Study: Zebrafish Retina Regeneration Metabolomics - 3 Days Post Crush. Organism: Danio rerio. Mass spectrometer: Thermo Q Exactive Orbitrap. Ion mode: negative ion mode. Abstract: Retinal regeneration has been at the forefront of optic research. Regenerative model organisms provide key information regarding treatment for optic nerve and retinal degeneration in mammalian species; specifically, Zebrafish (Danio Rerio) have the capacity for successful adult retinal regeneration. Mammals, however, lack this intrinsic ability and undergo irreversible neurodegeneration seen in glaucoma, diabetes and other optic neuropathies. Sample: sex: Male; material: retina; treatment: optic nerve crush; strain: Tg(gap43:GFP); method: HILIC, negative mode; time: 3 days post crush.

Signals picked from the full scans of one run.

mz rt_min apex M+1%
293.177 0.12 1.8e6 -
143.107 0.20 1.9e6 -
132.923 0.22 6.8e5 -
159.942 0.25 1.1e6 -
158.942 0.25 3.4e5 -
134.046 0.31 5.9e5 -
352.214 0.31 1.1e5 -
134.894 0.36 2.2e6 -
116.920 0.36 1.0e5 -
134.894 0.39 1.5e6 -
158.944 0.41 1.1e5 -
143.107 0.46 1.9e6 -
99.925 0.46 8.9e5 -
147.029 0.46 2.9e5 -
116.930 0.48 3.4e5 -
87.002 0.50 5.3e5 -
101.060 0.53 1.8e6 -
148.952 0.53 1.8e6 -
86.006 0.53 1.6e6 -
100.945 0.53 3.3e5 -
196.864 0.53 2.1e5 -
214.077 0.55 2.0e6 10
143.107 0.55 1.9e6 -
239.068 0.55 1.2e6 -
131.060 0.55 4.3e5 -
212.018 0.55 1.8e5 -
115.019 0.55 1.5e5 -
172.940 0.57 3.6e5 -
101.060 0.59 1.7e6 -
209.085 0.59 1.2e6 -
114.023 0.59 8.1e5 -
230.941 0.59 7.5e5 -
286.968 0.59 4.4e5 -
190.049 0.59 3.1e5 -
229.945 0.59 2.4e5 -
172.018 0.59 2.2e5 -
155.873 0.59 1.6e5 -
171.027 0.59 1.3e5 -
325.185 0.60 1.2e6 -
84.008 0.60 1.1e6 -
162.902 0.60 4.6e5 -
339.200 0.60 4.1e5 -
213.964 0.62 1.9e6 -
99.925 0.62 6.6e5 -
233.013 0.62 4.1e5 -
226.830 0.62 3.7e5 -
116.930 0.62 1.8e5 -
116.931 0.62 1.2e5 -
213.911 0.66 1.4e6 -
252.904 0.66 7.9e5 -
197.963 0.66 6.0e5 -
294.914 0.66 4.1e5 -
133.991 0.66 3.4e5 -
170.944 0.66 2.6e5 -
154.973 0.67 1.8e6 -
434.267 0.67 1.5e6 27
69.998 0.67 1.2e6 -
251.050 0.67 9.6e5 -
789.424 0.67 5.2e5 -
87.715 0.67 3.2e5 -
410.222 0.67 2.7e5 -
87.714 0.67 2.2e5 -
183.139 0.67 1.6e5 -
87.717 0.67 1.6e5 -
239.060 0.69 1.2e6 -
194.988 0.69 1.1e6 -
172.957 0.69 1.0e6 -
181.991 0.69 8.4e5 -
389.292 0.69 6.4e5 -
119.975 0.69 5.5e5 -
417.323 0.69 4.6e5 37
341.967 0.69 4.0e5 -
198.002 0.69 3.7e5 -
68.993 0.69 2.6e5 -
144.044 0.69 2.5e5 -
87.712 0.69 2.0e5 -
240.059 0.69 1.7e5 -
87.715 0.69 1.7e5 -
789.441 0.69 1.4e5 -
197.060 0.71 2.0e6 -
327.234 0.71 2.0e6 27
225.062 0.71 1.6e6 -
266.104 0.71 1.2e6 -
135.044 0.71 9.7e5 -
169.086 0.71 8.7e5 -
297.048 0.71 6.7e5 -
138.019 0.71 6.6e5 -
297.107 0.71 5.9e5 -
166.982 0.71 4.1e5 -
239.129 0.71 4.1e5 -
297.349 0.71 4.0e5 -
183.102 0.71 3.8e5 -
281.249 0.71 3.6e5 -
166.040 0.71 3.5e5 -
167.037 0.71 3.0e5 -
168.030 0.71 2.3e5 -
177.049 0.73 2.1e6 -
199.007 0.73 1.6e6 -
151.039 0.73 1.1e6 -
224.028 0.73 5.9e5 -
